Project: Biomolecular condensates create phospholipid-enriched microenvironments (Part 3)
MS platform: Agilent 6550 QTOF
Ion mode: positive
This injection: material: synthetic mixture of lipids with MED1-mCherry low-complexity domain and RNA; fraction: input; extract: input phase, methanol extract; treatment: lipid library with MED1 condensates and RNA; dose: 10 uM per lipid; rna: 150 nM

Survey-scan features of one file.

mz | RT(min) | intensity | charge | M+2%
356.245 | 8.68 | 6.8e3 | - | -
278.259 | 8.68 | 6.4e3 | - | -
299.162 | 8.68 | 6.2e3 | - | -
421.335 | 8.68 | 6.2e3 | - | -
305.271 | 8.68 | 6.0e3 | - | -
214.088 | 8.68 | 4.8e3 | - | -
339.290 | 8.68 | 4.6e3 | - | -
674.463 | 8.70 | 2.1e4 | - | -
249.221 | 8.70 | 1.8e4 | - | -
269.139 | 8.70 | 1.4e4 | - | -
171.138 | 8.70 | 1.2e4 | - | -
297.278 | 8.70 | 1.1e4 | - | -
243.164 | 8.70 | 8.3e3 | - | -
232.154 | 8.70 | 7.1e3 | - | -
357.303 | 8.70 | 6.9e3 | - | -
233.190 | 8.70 | 6.7e3 | - | -
278.209 | 8.70 | 6.5e3 | - | -
334.173 | 8.70 | 5.6e3 | - | -
218.139 | 8.70 | 5.2e3 | - | -
213.149 | 8.72 | 1.1e4 | - | -
217.083 | 8.72 | 1.0e4 | - | -
207.066 | 8.72 | 8.4e3 | - | -
256.130 | 8.72 | 6.9e3 | - | -
300.243 | 8.72 | 5.9e3 | - | -
235.203 | 8.72 | 4.3e3 | - | -
183.137 | 8.72 | 4.1e3 | - | -
791.562 | 8.73 | 7.0e3 | - | -
204.119 | 8.73 | 4.7e3 | - | -
337.236 | 8.75 | 5.6e3 | - | -
742.394 | 8.77 | 2.6e4 | 1 | -
363.163 | 8.77 | 1.1e4 | - | -
764.376 | 8.77 | 1.1e4 | 1 | -
307.261 | 8.77 | 4.6e3 | - | -
337.231 | 8.77 | 4.2e3 | - | -
131.045 | 8.78 | 3.3e4 | - | -
358.210 | 8.78 | 2.1e4 | 1 | -
936.517 | 8.78 | 5.8e3 | - | -
233.077 | 8.80 | 3.2e4 | - | -
277.104 | 8.80 | 2.3e4 | - | -
144.066 | 8.81 | 2.6e4 | - | -
644.426 | 8.81 | 2.1e4 | 1 | -
680.497 | 8.81 | 1.6e4 | 1 | -
907.502 | 8.81 | 8.3e3 | - | -
58.064 | 8.81 | 4.5e3 | - | -
328.111 | 8.81 | 4.4e3 | - | -
938.496 | 8.81 | 4.2e3 | - | -
778.399 | 8.83 | 6.8e3 | - | -
114.066 | 8.85 | 2.9e4 | - | -
216.159 | 8.85 | 1.6e4 | - | -
284.129 | 8.85 | 4.8e3 | - | -
302.039 | 8.87 | 1.1e4 | - | -
612.093 | 8.87 | 6.2e3 | - | -
313.146 | 8.88 | 6.4e3 | - | -
226.075 | 8.88 | 6.1e3 | - | -
202.180 | 8.88 | 5.4e3 | - | -
42.032 | 8.88 | 4.8e3 | - | -
634.076 | 8.88 | 4.2e3 | - | -
285.213 | 8.90 | 1.5e4 | - | -
287.228 | 8.90 | 1.3e4 | - | -
376.209 | 8.90 | 7.0e3 | - | -
344.228 | 8.90 | 6.1e3 | - | -
276.267 | 8.90 | 5.1e3 | - | -
167.080 | 8.90 | 4.5e3 | - | -
510.319 | 8.91 | 3.4e4 | 1 | -
285.241 | 8.91 | 1.4e4 | - | -
313.273 | 8.91 | 1.3e4 | - | -
426.213 | 8.91 | 1.2e4 | - | -
111.045 | 8.91 | 6.0e3 | - | -
300.244 | 8.91 | 6.0e3 | - | -
155.107 | 8.91 | 5.8e3 | - | -
372.311 | 8.91 | 5.6e3 | - | -
337.063 | 8.91 | 4.9e3 | - | -
204.122 | 8.91 | 4.7e3 | - | -
236.201 | 8.91 | 4.7e3 | - | -
172.097 | 8.91 | 4.6e3 | - | -
272.225 | 8.91 | 4.3e3 | - | -
104.070 | 8.91 | 4.1e3 | - | -
301.143 | 8.91 | 3.9e3 | - | -
215.068 | 8.93 | 1.3e4 | - | -
315.256 | 8.93 | 1.0e4 | - | -
410.219 | 8.93 | 9.1e3 | - | -
341.304 | 8.93 | 8.4e3 | - | -
371.002 | 8.93 | 5.8e3 | - | -
444.226 | 8.93 | 5.4e3 | - | -
339.290 | 8.93 | 5.3e3 | - | -
331.222 | 8.93 | 5.0e3 | - | -
235.204 | 8.93 | 4.8e3 | - | -
217.103 | 8.93 | 4.7e3 | - | -
340.220 | 8.93 | 4.6e3 | - | -
279.230 | 8.93 | 4.5e3 | - | -
207.173 | 8.93 | 4.4e3 | - | -
359.185 | 8.93 | 4.2e3 | - | -
308.220 | 8.93 | 4.2e3 | - | -
280.254 | 8.93 | 4.0e3 | - | -
219.100 | 8.95 | 1.6e4 | - | -
303.200 | 8.95 | 7.7e3 | - | -
86.060 | 8.95 | 7.3e3 | - | -
349.144 | 8.95 | 6.3e3 | - | -
341.242 | 8.95 | 6.2e3 | - | -
329.096 | 8.95 | 5.8e3 | - | -
